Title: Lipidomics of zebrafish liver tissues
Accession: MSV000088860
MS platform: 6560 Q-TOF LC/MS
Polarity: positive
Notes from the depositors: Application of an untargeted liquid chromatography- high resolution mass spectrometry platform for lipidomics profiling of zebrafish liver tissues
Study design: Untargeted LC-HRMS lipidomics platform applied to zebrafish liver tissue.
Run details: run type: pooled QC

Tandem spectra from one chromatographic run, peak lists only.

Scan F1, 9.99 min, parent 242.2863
strong (>30%): 242.2855
medium (5-30%): 223.9809

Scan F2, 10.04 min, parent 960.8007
strong (>30%): 298.3466
medium (5-30%): 299.3531 960.7930 943.5056 687.6249 691.7250 703.3679 153.1244

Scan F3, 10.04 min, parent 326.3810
strong (>30%): 326.3802 89.0607
medium (5-30%): 210.1201 151.0724 241.1765
weak (<5%): 131.0862

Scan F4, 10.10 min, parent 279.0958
strong (>30%): 201.0445
medium (5-30%): 155.0695 149.0223 154.0804 161.1342 98.0959

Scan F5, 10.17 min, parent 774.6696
strong (>30%): 76.0761 90.0878
medium (5-30%): 184.0716 356.1530 299.1519 124.9978 477.9973 73.0300 328.1634
weak (<5%): 445.2092

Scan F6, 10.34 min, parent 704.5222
strong (>30%): 704.5148
medium (5-30%): 583.3229 117.0252 241.2053 688.5007 687.4750 89.0610 687.6055 445.1234 133.0851 416.3067 415.3034 414.3075

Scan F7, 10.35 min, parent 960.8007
strong (>30%): 298.3472
medium (5-30%): 960.7899 113.0560
weak (<5%): 298.9497

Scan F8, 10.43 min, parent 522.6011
strong (>30%): 272.9669 282.1776 495.9331 505.3007 281.1716 332.9498
medium (5-30%): 165.0858 100.1118 351.2632

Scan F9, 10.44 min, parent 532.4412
strong (>30%): 234.1540 115.0215 89.0050 143.0137
medium (5-30%): 359.2021 104.9995 107.0476 427.1878 330.2124 97.1005

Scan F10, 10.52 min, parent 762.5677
strong (>30%): 100.1114 184.0725
medium (5-30%): 186.0764 281.0525 249.1047 185.0726 663.4589 155.1382
weak (<5%): 621.4716 367.8187

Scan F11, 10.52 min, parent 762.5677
strong (>30%): 762.5588 100.1120
medium (5-30%): 367.2795 87.1005 671.4589 513.2814 112.0474 493.2549
weak (<5%): 663.4515

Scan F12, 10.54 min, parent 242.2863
strong (>30%): 242.2860
medium (5-30%): 198.0814 223.9736 88.0742 196.0950
